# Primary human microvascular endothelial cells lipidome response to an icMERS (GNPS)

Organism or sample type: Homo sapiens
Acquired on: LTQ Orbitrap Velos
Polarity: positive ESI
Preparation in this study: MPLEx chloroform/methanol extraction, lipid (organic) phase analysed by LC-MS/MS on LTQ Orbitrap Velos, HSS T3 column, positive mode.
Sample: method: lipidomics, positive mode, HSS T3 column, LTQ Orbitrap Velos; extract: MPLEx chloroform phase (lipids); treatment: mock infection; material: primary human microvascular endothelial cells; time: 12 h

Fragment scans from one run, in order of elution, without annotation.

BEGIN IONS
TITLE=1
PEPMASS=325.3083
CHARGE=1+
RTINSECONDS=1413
308.286 6
307.283 100
298.325 10
289.291 25
267.291 7
265.226 5
191.150 6
137.074 7
123.132 9
109.137 7
END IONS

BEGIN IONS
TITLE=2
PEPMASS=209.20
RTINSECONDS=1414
191.125 100
190.099 4
182.229 8
173.212 8
167.037 36
163.104 5
151.020 4
149.012 58
139.119 6
135.137 5
END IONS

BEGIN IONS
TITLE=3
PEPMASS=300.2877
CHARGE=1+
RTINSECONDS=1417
283.259 100
282.299 51
272.332 4
270.293 4
265.231 5
244.106 5
END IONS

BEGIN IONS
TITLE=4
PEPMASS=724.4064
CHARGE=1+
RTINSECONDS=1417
714.320 6
568.649 6
467.663 5
310.281 13
309.277 100
297.277 25
283.262 10
207.116 5
184.073 8
140.046 5
END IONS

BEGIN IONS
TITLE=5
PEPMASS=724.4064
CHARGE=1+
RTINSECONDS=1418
715.731 29
707.559 100
706.520 80
689.597 19
666.523 15
638.529 17
637.616 24
364.274 16
310.327 29
309.370 90
END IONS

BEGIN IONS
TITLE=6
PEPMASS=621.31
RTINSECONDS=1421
613.024 6
612.301 6
603.642 9
602.732 3
575.575 4
566.289 33
565.238 100
545.579 4
437.493 5
353.177 14
END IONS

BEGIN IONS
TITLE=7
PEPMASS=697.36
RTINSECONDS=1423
310.281 70
309.277 100
177.111 3
133.085 13
END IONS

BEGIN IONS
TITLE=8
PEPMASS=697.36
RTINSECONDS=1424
680.519 100
679.479 61
639.333 3
638.356 6
637.285 22
323.324 6
310.310 22
309.290 33
END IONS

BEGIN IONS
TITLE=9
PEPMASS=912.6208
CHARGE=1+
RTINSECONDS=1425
340.004 3
309.277 100
227.200 52
199.169 7
171.137 44
133.085 4
111.043 4
99.043 4
END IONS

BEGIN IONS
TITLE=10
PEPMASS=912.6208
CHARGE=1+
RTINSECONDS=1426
895.692 100
895.069 13
852.676 3
556.234 3
538.177 11
309.276 36
227.194 14
END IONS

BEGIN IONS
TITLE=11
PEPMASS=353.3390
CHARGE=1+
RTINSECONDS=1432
191.178 39
151.147 70
149.132 31
137.132 50
127.111 21
123.116 88
111.116 59
109.100 100
97.100 51
95.085 42
END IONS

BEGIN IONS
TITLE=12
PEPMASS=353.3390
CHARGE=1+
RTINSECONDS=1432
353.341 33
335.356 89
317.362 74
193.219 78
191.177 49
165.178 47
151.139 100
137.135 45
123.125 64
109.123 77
END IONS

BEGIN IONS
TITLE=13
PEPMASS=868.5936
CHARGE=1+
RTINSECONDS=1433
851.668 100
851.041 12
309.290 35
227.200 3
END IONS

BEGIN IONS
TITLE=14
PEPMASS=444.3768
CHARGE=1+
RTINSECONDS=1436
435.984 20
435.357 27
427.361 100
426.386 80
409.400 11
399.304 13
388.264 21
381.315 15
318.302 20
257.193 12
END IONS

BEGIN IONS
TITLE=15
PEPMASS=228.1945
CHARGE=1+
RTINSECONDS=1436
228.195 54
211.168 27
210.184 58
193.158 59
175.147 100
151.147 16
133.101 18
109.101 50
97.100 19
95.085 54
END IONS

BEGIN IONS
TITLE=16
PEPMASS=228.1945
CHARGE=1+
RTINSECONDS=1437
211.181 100
210.245 15
193.184 86
175.178 38
109.143 3
END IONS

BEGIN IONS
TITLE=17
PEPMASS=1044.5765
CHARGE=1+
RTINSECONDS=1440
1027.694 100
1026.792 29
1009.685 17
983.841 6
877.604 14
759.598 7
659.537 7
486.177 5
309.338 11
227.234 7
END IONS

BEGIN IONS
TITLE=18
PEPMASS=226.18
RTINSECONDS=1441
209.142 58
208.151 100
191.154 36
173.152 37
163.152 3
END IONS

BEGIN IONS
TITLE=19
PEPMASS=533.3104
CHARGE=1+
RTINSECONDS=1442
473.306 15
421.309 49
420.303 100
419.300 21
392.322 39
378.302 43
372.312 11
229.113 12
165.165 13
109.100 16
END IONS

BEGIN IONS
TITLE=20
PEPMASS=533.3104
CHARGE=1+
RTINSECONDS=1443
516.377 25
515.422 100
497.469 9
475.373 11
473.370 9
421.368 33
420.337 54
419.273 14
379.358 8
378.296 8
END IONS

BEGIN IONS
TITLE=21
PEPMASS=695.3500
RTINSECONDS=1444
686.968 77
678.468 100
677.512 23
665.362 9
649.520 7
637.389 28
635.452 31
594.369 11
311.276 12
283.262 8
END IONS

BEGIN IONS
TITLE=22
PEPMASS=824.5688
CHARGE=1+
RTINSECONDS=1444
309.277 100
227.199 12
171.137 11
133.085 5
END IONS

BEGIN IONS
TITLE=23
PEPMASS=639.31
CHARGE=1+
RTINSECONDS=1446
583.245 100
527.183 72
526.180 33
510.366 69
395.089 40
394.087 43
393.085 23
339.026 25
338.025 36
337.022 32
END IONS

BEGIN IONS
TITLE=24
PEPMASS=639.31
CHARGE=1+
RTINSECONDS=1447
611.355 4
594.437 24
583.252 100
582.156 27
END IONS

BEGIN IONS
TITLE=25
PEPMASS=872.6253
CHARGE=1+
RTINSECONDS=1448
855.651 100
854.957 15
812.666 4
687.631 16
441.300 4
353.318 5
309.290 46
227.196 13
END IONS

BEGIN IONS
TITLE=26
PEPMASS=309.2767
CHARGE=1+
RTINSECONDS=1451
291.286 100
273.273 19
263.275 16
253.206 8
225.208 11
207.159 13
179.192 10
165.170 21
151.151 8
137.131 9
END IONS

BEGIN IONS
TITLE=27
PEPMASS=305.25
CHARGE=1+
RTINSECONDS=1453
287.207 97
231.219 14
203.215 15
177.209 21
175.078 100
165.109 44
151.064 28
149.087 22
135.106 38
83.096 18
END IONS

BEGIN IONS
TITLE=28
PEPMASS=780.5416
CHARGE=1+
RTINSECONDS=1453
309.277 100
227.199 19
171.137 17
99.043 3
END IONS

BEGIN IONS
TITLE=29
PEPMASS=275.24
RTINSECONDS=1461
257.252 100
219.163 15
205.118 10
201.226 15
191.156 29
177.085 9
165.114 25
149.133 12
123.073 23
111.074 9
END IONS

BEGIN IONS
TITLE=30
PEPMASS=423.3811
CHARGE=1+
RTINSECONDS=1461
405.370 63
163.147 27
151.147 57
137.132 40
137.095 28
123.116 70
121.101 27
109.101 100
97.100 31
95.085 43
END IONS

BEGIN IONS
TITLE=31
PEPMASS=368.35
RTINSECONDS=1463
351.330 12
350.357 66
341.387 4
340.365 100
319.298 5
312.388 6
228.190 16
END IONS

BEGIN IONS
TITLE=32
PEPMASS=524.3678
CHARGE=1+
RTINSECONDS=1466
507.424 22
506.403 100
469.131 9
184.069 23
END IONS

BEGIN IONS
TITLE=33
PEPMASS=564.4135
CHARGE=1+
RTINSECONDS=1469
547.408 52
546.503 12
509.329 7
508.357 43
481.361 15
480.355 100
309.278 9
282.260 5
END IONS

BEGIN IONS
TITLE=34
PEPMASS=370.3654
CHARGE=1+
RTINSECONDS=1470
370.369 100
355.273 5
352.356 62
342.363 16
341.358 6
324.323 9
309.278 20
267.267 4
106.086 22
95.085 4
END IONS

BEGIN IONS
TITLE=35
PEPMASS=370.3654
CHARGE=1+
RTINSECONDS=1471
355.047 5
353.292 53
352.379 100
342.407 6
335.324 5
324.354 9
310.351 5
END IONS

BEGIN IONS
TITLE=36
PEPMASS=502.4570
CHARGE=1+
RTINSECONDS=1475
485.363 7
484.448 5
391.411 4
390.392 100
389.382 8
363.358 43
140.101 8
END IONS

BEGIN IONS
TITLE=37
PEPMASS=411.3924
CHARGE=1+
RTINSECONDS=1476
394.379 30
393.427 100
375.385 18
369.222 12
365.409 10
355.233 52
351.376 14
299.286 8
289.239 25
149.187 9
END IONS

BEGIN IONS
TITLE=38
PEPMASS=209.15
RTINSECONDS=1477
192.129 6
191.152 100
173.145 53
167.053 16
166.109 4
163.091 14
153.177 6
149.071 35
95.119 9
81.109 7
END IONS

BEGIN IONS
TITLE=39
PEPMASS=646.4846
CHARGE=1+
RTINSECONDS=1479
637.691 12
631.451 25
628.547 11
600.590 11
599.509 22
585.415 11
541.463 9
534.390 100
518.415 21
475.383 12
END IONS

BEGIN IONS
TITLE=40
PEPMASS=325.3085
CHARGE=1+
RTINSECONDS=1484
325.306 83
149.132 29
137.132 46
135.116 28
123.116 93
121.100 35
111.116 32
109.100 100
97.100 47
95.085 85
END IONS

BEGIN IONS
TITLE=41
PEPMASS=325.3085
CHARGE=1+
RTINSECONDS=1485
308.324 5
307.317 100
298.276 7
289.269 20
267.221 6
205.260 5
165.171 8
163.194 5
137.124 10
123.096 11
END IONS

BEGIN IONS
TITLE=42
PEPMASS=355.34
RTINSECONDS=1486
338.349 100
337.372 51
327.385 12
319.393 3
302.370 5
299.189 11
267.233 4
253.237 3
239.245 5
125.110 5
END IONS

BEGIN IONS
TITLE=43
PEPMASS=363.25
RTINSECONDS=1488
345.300 82
327.352 8
307.285 11
305.262 9
289.308 6
265.173 11
251.228 27
247.079 100
149.110 18
99.102 43
END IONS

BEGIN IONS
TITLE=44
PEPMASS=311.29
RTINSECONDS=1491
293.279 100
275.261 45
255.230 10
191.162 20
165.201 10
151.142 13
149.160 14
111.120 10
109.149 12
97.110 12
END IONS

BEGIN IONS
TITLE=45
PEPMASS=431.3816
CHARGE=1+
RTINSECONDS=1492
414.463 11
413.370 30
386.431 6
375.293 12
244.157 100
228.224 15
209.155 11
191.153 10
173.152 27
163.187 9
END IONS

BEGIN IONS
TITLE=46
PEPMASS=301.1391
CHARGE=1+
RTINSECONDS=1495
283.221 100
270.284 20
257.249 27
245.260 71
217.213 38
203.210 28
189.193 24
163.206 21
161.104 21
149.083 18
END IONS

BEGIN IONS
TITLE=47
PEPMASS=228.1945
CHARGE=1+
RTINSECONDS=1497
228.195 53
211.168 28
210.184 61
193.158 61
175.147 100
151.147 17
133.101 17
109.101 50
97.101 20
95.085 54
END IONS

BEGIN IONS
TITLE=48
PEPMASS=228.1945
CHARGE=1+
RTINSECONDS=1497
211.147 100
210.172 14
193.129 86
175.186 40
151.197 3
END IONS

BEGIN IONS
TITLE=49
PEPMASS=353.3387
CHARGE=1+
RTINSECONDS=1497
191.179 38
151.147 68
149.132 31
137.132 51
127.111 20
123.116 79
111.116 55
109.100 100
97.100 49
95.085 47
END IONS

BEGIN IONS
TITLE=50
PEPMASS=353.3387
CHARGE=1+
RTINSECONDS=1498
335.355 100
317.338 79
193.226 61
191.184 44
165.178 47
151.157 93
137.155 44
123.127 58
109.120 71
95.119 34
END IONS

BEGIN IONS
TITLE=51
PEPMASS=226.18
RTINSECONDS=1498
209.145 58
208.197 100
191.140 38
173.145 38
163.214 3
END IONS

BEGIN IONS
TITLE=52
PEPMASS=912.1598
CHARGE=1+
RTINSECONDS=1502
895.010 8
652.566 6
651.545 15
556.083 28
538.105 100
339.963 11
282.996 4
227.161 3
END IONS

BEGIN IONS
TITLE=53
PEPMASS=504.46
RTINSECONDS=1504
486.423 9
459.275 24
392.356 62
391.374 100
390.406 34
365.368 26
364.361 40
363.316 13
141.128 5
140.111 6
END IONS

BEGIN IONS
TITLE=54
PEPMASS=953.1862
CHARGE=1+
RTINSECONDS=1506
935.899 100
934.775 61
927.014 28
926.243 40
922.768 27
917.843 65
916.885 29
669.053 28
631.435 25
283.332 39
END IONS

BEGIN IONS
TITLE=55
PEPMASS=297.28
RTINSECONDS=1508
279.220 100
261.232 21
241.280 12
227.241 10
213.183 11
199.246 10
185.229 8
157.183 5
135.035 7
123.134 5
END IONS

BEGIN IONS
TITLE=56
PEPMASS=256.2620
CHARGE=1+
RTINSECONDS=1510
239.221 100
238.209 25
221.252 77
203.258 39
183.145 3
139.131 5
137.125 5
END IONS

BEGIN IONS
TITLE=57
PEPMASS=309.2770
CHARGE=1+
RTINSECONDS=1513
309.276 100
291.267 11
183.137 10
165.163 6
137.132 12
123.116 10
111.116 6
109.101 13
97.101 8
95.085 11
END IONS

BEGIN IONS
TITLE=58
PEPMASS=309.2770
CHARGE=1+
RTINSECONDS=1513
291.272 100
273.220 13
263.258 15
253.180 8
225.177 11
207.168 11
183.130 10
179.200 11
165.157 18
137.123 8
END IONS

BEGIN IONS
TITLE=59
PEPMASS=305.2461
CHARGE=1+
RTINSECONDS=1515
305.246 100
203.142 12
175.111 66
165.090 38
161.095 10
151.075 51
149.095 16
147.080 10
135.080 45
109.100 10
END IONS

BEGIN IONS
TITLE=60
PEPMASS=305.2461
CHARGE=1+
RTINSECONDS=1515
287.270 80
217.212 9
203.182 14
177.133 21
175.145 100
165.146 32
163.191 13
151.079 22
149.098 24
135.090 31
END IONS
